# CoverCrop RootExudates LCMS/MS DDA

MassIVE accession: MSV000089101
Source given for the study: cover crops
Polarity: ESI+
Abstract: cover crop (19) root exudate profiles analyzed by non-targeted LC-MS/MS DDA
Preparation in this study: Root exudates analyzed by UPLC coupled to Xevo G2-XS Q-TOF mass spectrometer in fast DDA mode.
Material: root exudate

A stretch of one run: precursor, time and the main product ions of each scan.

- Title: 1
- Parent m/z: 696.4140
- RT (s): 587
# Peak m/z  intensity
696.4246  100

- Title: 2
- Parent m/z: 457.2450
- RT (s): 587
# Peak m/z  intensity
86.0466  9
137.0376  12
141.0709  15
150.0879  9
163.0750  10
165.1325  9
166.0888  9
196.8611  9
203.1811  12
205.0153  11
221.1782  10
231.2061  38
262.0709  12
265.0993  24
281.1296  10
319.1349  12
320.2240  12
353.2045  9
363.2312  13
376.1887  9
377.1854  12
381.1935  13
393.2607  9
399.1734  17
400.1798  22
411.3048  10
412.2560  10
416.2180  21
417.1619  100
420.2279  11
434.1300  16
435.2378  11
439.2729  11

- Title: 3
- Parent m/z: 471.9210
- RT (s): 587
# Peak m/z  intensity
89.0601  84
102.0672  50
177.1089  56
186.0961  76
257.1917  63
321.2510  46
342.9357  50
345.1762  43
348.2174  56
350.1736  87
388.1984  69
390.1862  76
390.2073  100
402.1238  56
405.2971  46
408.1897  46
410.2214  72
431.1116  52
431.1485  56
432.0113  76

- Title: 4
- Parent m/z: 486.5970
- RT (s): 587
# Peak m/z  intensity
115.0802  22
133.0863  30
158.1092  14
206.1251  12
238.1215  36
249.0779  13
270.1165  13
274.2079  13
289.0761  15
363.0969  15
365.1458  100
371.2910  21
383.1432  21
403.8080  20
404.3137  13
405.1573  16
424.2970  15
425.2628  14
428.2601  16
430.2414  21
439.2479  16
457.2810  16
464.7618  18
470.2321  15
470.2621  13

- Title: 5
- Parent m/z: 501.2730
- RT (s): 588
# Peak m/z  intensity
73.0943  41
105.0708  44
110.0323  42
123.0385  39
188.1057  41
210.0900  41
222.1156  100
248.0665  42
255.9112  56
275.1322  39
287.1306  39
289.1596  44
300.1921  42
333.1499  42
351.2018  56
375.0521  56
387.1607  71
389.1755  63
418.1010  39
420.2301  44
421.2701  41
443.1245  47
455.1838  76
458.3776  41
464.3926  42
483.2933  41

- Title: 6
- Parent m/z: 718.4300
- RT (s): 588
# Peak m/z  intensity
80.0547  1
145.0862  1
177.1095  1
478.1262  1
521.3054  1
560.3421  1
570.8192  1
696.4323  1
718.4404  100

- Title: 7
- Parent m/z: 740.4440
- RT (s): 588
# Peak m/z  intensity
117.0700  1
139.1481  1
260.9674  1
299.9309  1
310.1706  1
460.2653  1
501.1196  1
602.6457  1
661.4094  1
740.4504  100

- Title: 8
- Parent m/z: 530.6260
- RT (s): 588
# Peak m/z  intensity
152.0712  50
185.0797  34
193.1228  27
240.2003  30
248.1566  69
278.0615  37
287.1547  45
289.1773  28
295.1833  55
354.2043  57
363.1389  31
366.2102  100
412.8130  37
414.7726  32
431.0275  46
438.7858  28
445.0251  31
448.2277  28
464.2640  39
487.3438  32
489.2398  43
490.3023  30
497.3087  34
501.2713  28
508.7198  69

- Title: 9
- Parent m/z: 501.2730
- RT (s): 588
# Peak m/z  intensity
121.0983  28
123.0446  55
128.0704  28
170.1511  32
210.0893  99
212.1149  43
221.1313  29
223.0930  36
223.1321  28
231.1781  28
237.0957  69
262.1097  32
282.1588  39
311.1629  28
337.1087  61
367.8003  28
386.0484  32
411.1366  31
444.2624  100
453.0089  29
461.1315  32
461.1514  36
465.1844  31
465.2750  32
494.9577  28

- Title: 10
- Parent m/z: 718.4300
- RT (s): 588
# Peak m/z  intensity
80.0558  1
89.0637  1
102.0696  1
133.0877  2
133.0966  2
155.1008  4
156.9468  1
168.1076  1
199.0568  1
230.1252  1
265.1193  1
326.1527  1
368.1575  1
371.2418  2
447.4222  1
458.1427  1
467.5000  1
470.4906  1
489.2195  1
515.9689  1
516.2925  1
533.2316  1
554.6801  1
571.3266  1
619.4770  1
631.1676  1
633.1317  1
635.9786  1
636.9850  1
659.2120  1
677.7582  1
702.0887  1
704.1870  1
704.9714  1
710.8046  1
718.4373  100

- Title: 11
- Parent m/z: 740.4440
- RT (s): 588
# Peak m/z  intensity
133.0870  1
175.0588  1
177.1203  1
215.1232  1
225.0831  1
233.0222  1
279.1629  1
326.1761  1
409.1270  2
427.1234  1
511.3733  1
581.3366  1
617.9452  1
620.2587  1
621.1216  1
641.6605  1
653.0821  1
658.9861  1
663.1656  1
678.9792  2
683.3017  1
723.4268  1
740.4540  100

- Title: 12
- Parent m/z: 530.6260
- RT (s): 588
# Peak m/z  intensity
133.0815  56
152.0935  100
159.1372  50
167.1090  48
194.9854  38
200.2242  80
237.1978  38
266.9447  72
269.8417  80
288.1094  44
327.2170  44
331.1301  84
359.1851  40
366.1567  42
371.0577  42
394.2174  40
416.1750  78
428.8806  40
447.7974  42
456.7242  56
477.2500  54
481.0934  40
491.0348  72
491.1019  100
498.3104  54
508.2727  92
510.3413  58
513.2887  86

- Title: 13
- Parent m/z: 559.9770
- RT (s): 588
# Peak m/z  intensity
99.0804  65
151.1201  41
186.0163  33
192.1020  63
227.9284  100
245.1249  63
247.0658  74
305.1495  33
338.1785  33
359.1593  87
360.2933  98
365.6844  35
372.9263  41
375.9674  54
378.1167  39
418.2977  39
453.2035  52
456.0217  43
473.1281  44
473.2434  46
486.7938  33
488.3710  46
488.9616  35
493.6581  33
501.1126  39
509.7986  33
516.2739  50
520.3033  50
525.2541  33
540.3000  46
543.3177  39
550.4703  35
553.2646  33

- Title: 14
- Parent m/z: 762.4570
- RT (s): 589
# Peak m/z  intensity
139.0335  7
221.1307  3
291.2349  3
303.0752  3
304.2396  6
329.1383  8
374.0039  11
486.9895  7
498.1384  4
529.1971  4
551.6153  5
567.3970  5
578.8666  5
588.9719  3
606.7993  5
625.2361  6
631.9839  4
654.9707  4
655.0002  5
664.9149  4
680.9622  4
728.4558  3
748.1237  4
762.4507  100

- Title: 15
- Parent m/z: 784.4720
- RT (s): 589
# Peak m/z  intensity
184.0699  2
283.2582  3
299.8120  2
310.1959  3
347.1140  4
363.2569  3
372.1568  3
417.8116  3
453.1186  4
458.2562  3
468.0204  7
487.0769  3
507.1694  3
517.3109  4
535.6864  3
583.4492  4
633.9218  5
699.1155  5
700.3083  3
710.3156  2
712.1732  5
717.6211  10
731.5624  3
735.8798  4
745.1876  3
752.6609  3
764.7659  3
784.4781  100

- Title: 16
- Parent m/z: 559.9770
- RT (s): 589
# Peak m/z  intensity
110.0609  31
179.1420  28
179.9562  31
203.1258  29
244.1390  56
256.7804  56
277.2088  32
287.1369  32
288.8613  100
302.1783  28
305.1561  29
315.2024  40
316.2338  31
323.1627  38
348.1960  31
349.2033  34
354.2090  37
368.2059  31
388.1725  28
399.2139  32
402.2290  28
407.6710  29
415.1622  28
415.6850  35
419.1949  34
436.7860  51
443.0950  53
469.1371  37
519.2463  37
530.2914  28
545.3022  29
545.7516  32

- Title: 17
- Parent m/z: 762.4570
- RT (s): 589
# Peak m/z  intensity
131.0700  40
133.0878  35
133.9918  38
141.0877  30
146.0955  33
149.0240  33
205.0592  29
229.1470  43
234.0499  38
270.1248  30
310.1640  29
349.0331  38
371.1542  44
410.4773  30
424.2286  30
438.2716  100
475.2067  33
506.3689  33
564.1466  51
570.0264  44
588.1562  29
595.2565  29
622.9611  35
629.3514  40
641.4672  33
647.1713  32
670.9453  49
687.1119  36
724.3646  43
734.0287  43
744.4081  43
745.4039  38
753.3747  33

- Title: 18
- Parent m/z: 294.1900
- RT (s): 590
# Peak m/z  intensity
53.0403  17
73.0314  14
81.0713  32
95.0909  21
99.0469  19
107.0481  14
107.0820  14
107.0867  19
113.0754  16
113.0828  18
119.0816  17
131.0869  17
147.1163  44
157.0234  61
158.1036  25
159.1176  17
172.1681  100
172.1819  22
195.1011  17
196.1169  17
199.0345  56
224.1050  14
224.1411  35
224.9130  23
234.1276  17
237.1200  25
237.1529  25
250.1302  32
254.2479  14
259.1802  17
265.1201  47
273.0181  15
277.1073  17
277.2156  31
278.1506  15
279.1334  16

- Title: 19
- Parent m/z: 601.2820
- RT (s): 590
# Peak m/z  intensity
117.0500  6
123.0518  13
144.0723  3
159.1225  8
161.0529  5
165.0992  3
210.0865  35
210.1107  4
233.0418  4
236.1261  4
236.1811  7
279.1976  3
297.0532  3
313.1574  4
324.2188  3
333.1804  3
359.4189  3
360.1499  3
371.1733  3
389.1511  3
417.1698  3
429.3553  3
483.1327  3
505.9136  7
508.2602  4
517.3004  3
517.3532  3
518.9553  9
524.9815  3
527.8206  5
560.2598  5
561.2492  3
594.3401  4
601.2907  100

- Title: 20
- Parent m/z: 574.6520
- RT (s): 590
# Peak m/z  intensity
123.1184  26
130.0386  33
133.0896  68
139.0131  36
158.0869  25
179.0398  28
183.0886  24
251.1809  25
278.9055  24
295.2448  26
296.2300  26
319.2347  62
332.2565  33
393.1486  32
415.2819  24
433.2560  24
437.2815  25
438.2365  38
467.2985  26
472.0252  32
483.3126  26
489.0135  32
493.0473  33
493.2166  26
504.1164  26
515.2769  100
529.1893  25
552.2827  26
553.2975  43
557.3289  29
572.9661  24

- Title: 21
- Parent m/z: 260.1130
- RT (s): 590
# Peak m/z  intensity
95.0845  14
107.0877  12
125.0306  14
133.1062  17
159.0222  9
159.0292  14
175.1532  9
183.1172  9
187.1511  11
190.1567  10
205.1305  9
216.1276  10
231.1231  8
232.1091  8
236.2796  8
243.2074  10
244.1111  26
245.1227  100
246.1235  18
247.1310  8

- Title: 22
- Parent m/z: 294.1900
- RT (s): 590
# Peak m/z  intensity
91.0567  20
95.0890  17
98.9752  12
102.0934  7
107.0875  7
109.0988  19
113.0823  9
123.1173  9
127.0144  8
133.0576  7
152.1503  7
157.0985  14
161.1284  8
165.0944  7
172.1682  66
172.1781  15
173.0564  12
177.0606  13
183.0929  13
189.1247  7
198.1148  8
205.0807  7
207.0920  13
232.0858  10
233.1187  8
239.1471  9
250.0904  14
251.1568  7
252.1838  10
254.2448  20
254.2590  21
262.0799  11
266.1948  11
267.1180  7
279.1264  9
294.1856  100

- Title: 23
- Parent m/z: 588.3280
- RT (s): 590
# Peak m/z  intensity
80.0577  32
121.0637  42
124.0377  34
176.0443  49
177.1204  43
236.1387  31
297.1161  37
301.0798  100
311.2128  31
312.3071  62
315.1249  34
335.1338  54
337.2157  48
345.2014  46
371.1746  35
376.1413  31
406.2043  46
424.0688  40
462.7781  65
468.7105  49
474.1859  35
476.2242  32
477.1726  52
490.4297  85
540.1310  55

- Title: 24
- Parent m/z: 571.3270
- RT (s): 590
# Peak m/z  intensity
124.0385  39
157.1045  73
248.9097  31
263.9651  29
275.0815  42
278.1856  39
306.8423  44
316.0652  34
339.1839  34
341.1216  45
358.0774  56
367.1995  44
371.1697  48
371.2100  32
375.2416  32
382.2639  100
383.1851  71
390.4033  32
409.2803  32
410.1804  29
431.2230  31
489.9805  53
513.3311  74
521.9471  31
525.3055  73
531.2639  39
533.2635  31
542.3261  34

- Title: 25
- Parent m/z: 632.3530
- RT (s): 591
# Peak m/z  intensity
59.0471  24
93.0683  24
100.1109  25
131.0482  31
131.0714  71
153.0513  28
169.1254  35
233.9018  36
254.0398  32
281.1778  28
299.1393  24
351.2173  32
368.2107  27
370.3184  28
385.2883  39
400.2207  25
420.0917  28
441.2342  27
445.1395  32
451.9360  29
490.6746  24
491.2852  41
497.2399  29
525.3072  24
559.1307  28
568.2042  25
587.0037  29
591.4622  31
592.2733  25
594.9993  45
597.2266  47
615.3124  37
616.2745  32
616.3856  27
624.2368  100

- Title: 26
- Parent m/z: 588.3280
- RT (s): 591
# Peak m/z  intensity
115.1138  51
142.1164  75
189.1281  34
205.0963  31
245.1868  31
271.1525  36
280.2132  44
311.2184  32
370.1189  32
380.2335  31
387.1608  100
405.2063  44
406.9947  32
407.2191  42
408.2917  32
411.0952  39
421.2258  73
427.2266  34
448.9817  39
503.0901  39
527.1346  34
528.9136  49
529.3431  39
529.4044  31
529.4437  32
535.4866  36
543.1964  34
543.6547  59
553.3435  39
557.4112  31
559.2828  47
573.3790  44

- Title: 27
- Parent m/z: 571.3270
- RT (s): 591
# Peak m/z  intensity
101.0589  33
149.0258  79
181.1053  33
188.0552  31
207.1447  31
221.1155  36
223.1191  40
226.0427  38
231.8463  33
261.0645  45
279.1215  38
311.1666  31
314.1031  53
344.2221  41
372.1758  34
377.8284  34
401.1865  34
420.1318  52
425.1715  31
440.1197  31
443.6908  45
487.1429  31
505.3197  33
525.3179  100
530.2302  83
530.3212  78
532.2388  40
535.3247  34
546.9871  90
554.3318  33
561.8818  33

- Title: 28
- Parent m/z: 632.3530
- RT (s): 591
# Peak m/z  intensity
158.9664  57
166.0962  45
227.1650  61
249.1505  59
336.9029  43
353.2803  70
354.2714  61
356.1924  43
402.2663  91
409.0965  45
416.2640  89
421.8985  48
480.3532  64
503.2784  66
511.4787  82
512.3093  64
551.1343  80
557.3527  70
564.3563  41
565.1071  43
574.2859  41
591.1718  61
598.2770  52
610.3401  100
614.3952  48
620.9018  41

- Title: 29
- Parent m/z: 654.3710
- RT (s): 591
# Peak m/z  intensity
133.0875  33
190.8412  28
225.1241  28
227.2033  100
227.2150  54
228.2085  28
243.1280  28
301.0732  33
311.1660  37
345.1525  39
361.0231  39
371.0967  48
377.2804  33
377.3127  53
387.2453  31
399.4385  39
432.1498  31
459.2728  30
531.9371  31
550.2899  40
555.1044  54
569.0023  45
573.0477  31
581.7791  33
608.3596  44
618.1736  36
618.8777  51
626.3458  44
633.8022  30
640.0218  51

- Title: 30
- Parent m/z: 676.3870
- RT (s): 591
# Peak m/z  intensity
207.0642  51
224.1295  54
231.1691  74
277.2189  89
303.9569  51
315.1977  97
339.1379  80
370.1911  51
385.1967  51
393.1973  57
420.2091  54
421.1898  51
476.8996  100
499.0567  54
501.1354  51
554.9731  71
560.2809  51
577.6361  54
594.2802  66
618.2731  69
627.2806  51
632.8718  51
633.3333  54
637.8485  60
648.0495  51
659.4153  83

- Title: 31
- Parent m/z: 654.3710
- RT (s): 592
# Peak m/z  intensity
57.0343  34
118.0930  34
129.0564  33
129.0721  34
133.0950  67
164.0477  50
165.0992  31
238.1648  76
274.7739  47
283.2326  38
300.2410  34
326.1442  53
341.1238  100
347.1760  33
352.3019  31
377.2898  33
398.1433  34
403.1927  41
427.0482  40
427.2258  33
443.0275  36
447.1173  34
490.8147  43
498.6694  41
519.0945  52
526.2494  41
535.1503  31
568.9521  52
572.2745  40
579.1339  31
582.2420  41
607.9989  34
632.4498  31
636.4734  48

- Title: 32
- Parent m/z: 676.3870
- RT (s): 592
# Peak m/z  intensity
131.1067  22
140.0701  34
155.0687  47
233.1991  41
282.0878  31
305.2639  22
331.1694  22
355.2124  25
355.2362  52
391.2262  23
405.1577  24
434.1964  22
449.4304  37
459.3801  39
467.2168  27
481.1825  22
506.2554  25
517.6224  36
519.3143  25
521.9688  30
524.9694  41
541.3425  29
553.7589  28
565.6443  24
572.3500  43
575.5254  22
580.3243  25
587.9952  100
589.8363  78
595.9955  66
602.2686  23
609.0588  24
619.4301  30
623.4032  24
633.2740  29
635.0353  22

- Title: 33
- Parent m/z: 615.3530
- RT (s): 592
# Peak m/z  intensity
71.0948  16
151.0954  21
157.0823  23
165.0870  15
168.1501  41
179.1283  16
193.0836  19
199.1327  16
222.1596  34
239.0630  32
301.1823  19
322.1346  15
329.2113  16
337.2285  15
391.2355  15
403.1387  38
420.1485  20
429.1223  29
486.2325  16
487.2325  17
514.0613  20
516.1036  15
528.9727  21
533.8828  17
553.2211  18
558.1893  22
581.9920  48
586.8584  16
588.8046  15
615.3478  100

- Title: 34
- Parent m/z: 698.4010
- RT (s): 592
# Peak m/z  intensity
87.0480  54
133.0888  76
177.1063  43
181.1008  33
209.1234  60
215.1176  33
221.1317  34
227.2021  34
227.2085  100
270.2044  49
305.1965  36
309.1707  36
326.2598  40
331.1251  36
331.1722  52
351.2120  33
376.2825  36
376.2986  51
393.8869  45
420.1651  72
428.0635  34
428.1816  47
429.9774  33
455.2404  38
475.1925  54
478.2101  74
530.2555  40
553.2126  36
558.2167  52
603.5457  52
616.9802  43
654.1298  33

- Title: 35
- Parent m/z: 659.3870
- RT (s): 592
# Peak m/z  intensity
107.9714  68
120.0491  49
133.0846  68
133.0964  54
167.0773  97
217.1429  78
237.1457  97
291.9506  100
303.1234  54
306.1226  84
319.2304  89
343.1657  54
381.6719  76
382.2065  54
385.3098  54
472.9509  49
491.2244  68
506.9123  51
514.2668  68
532.3081  49
538.2757  65
543.3373  65
544.2286  54
556.0098  51
573.3208  65
588.4414  76
601.1178  49
616.1695  65
623.4844  78

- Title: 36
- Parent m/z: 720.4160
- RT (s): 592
# Peak m/z  intensity
184.1023  2
194.9996  2
227.1938  2
245.1431  2
317.2157  3
357.2095  3
460.0668  2
513.6725  2
524.1731  2
544.5867  2
550.2380  3
587.1675  2
605.3345  2
605.9030  3
622.3232  2
626.9186  2
638.9803  5
639.1563  3
640.5655  3
643.3295  2
647.9366  2
684.1520  3
685.4490  4
700.8658  2
720.4256  100

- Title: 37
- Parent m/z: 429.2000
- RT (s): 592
# Peak m/z  intensity
100.1109  37
135.1195  31
191.1307  32
191.1382  30
259.1694  35
263.1651  37
265.2250  29
298.1297  38
302.1663  37
302.1842  49
311.2891  57
313.2265  47
321.8353  37
323.1861  72
325.1697  65
329.9751  38
333.1756  100
342.9647  41
354.1689  37
371.1581  29
371.1890  26
389.2120  26
393.2441  28
393.2785  35

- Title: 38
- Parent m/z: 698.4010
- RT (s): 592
# Peak m/z  intensity
115.0713  33
133.0824  41
154.0379  37
207.0613  39
227.2008  100
234.1580  37
239.2705  33
248.1074  43
260.1573  35
295.1703  33
391.2010  37
401.2651  33
403.0801  76
415.2811  37
446.3049  33
471.2646  39
484.5303  33
517.2818  33
550.8999  41
556.3160  44
562.3459  33
590.6935  44
607.7495  39
643.7637  52
657.2698  33
657.9134  39
659.1558  69

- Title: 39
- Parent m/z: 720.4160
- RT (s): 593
# Peak m/z  intensity
158.0878  1
198.9565  2
210.1057  1
236.1637  2
266.0719  3
269.0546  2
328.0532  2
349.1777  1
355.0814  2
363.9818  1
386.8345  2
400.0486  2
425.0254  1
460.0681  4
461.2843  2
518.1130  2
519.1149  2
527.1658  2
559.2916  2
564.3104  2
566.6366  1
598.9496  2
606.0120  2
631.3464  2
679.4014  2
700.3742  2
703.3943  2
720.4259  100

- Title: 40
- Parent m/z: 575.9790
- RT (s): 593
# Peak m/z  intensity
123.0415  39
127.9425  37
140.0648  29
177.1203  42
187.1360  29
211.0602  53
217.1776  32
223.1266  32
225.1441  45
243.0791  48
246.1488  29
269.0304  32
271.1029  32
337.2318  47
389.1169  100
448.2263  29
489.2571  44
489.4051  31
505.2896  40
518.9263  40
520.0405  65
531.1537  31
531.1884  29
541.2426  39
547.6398  74
556.9251  29
559.3903  29
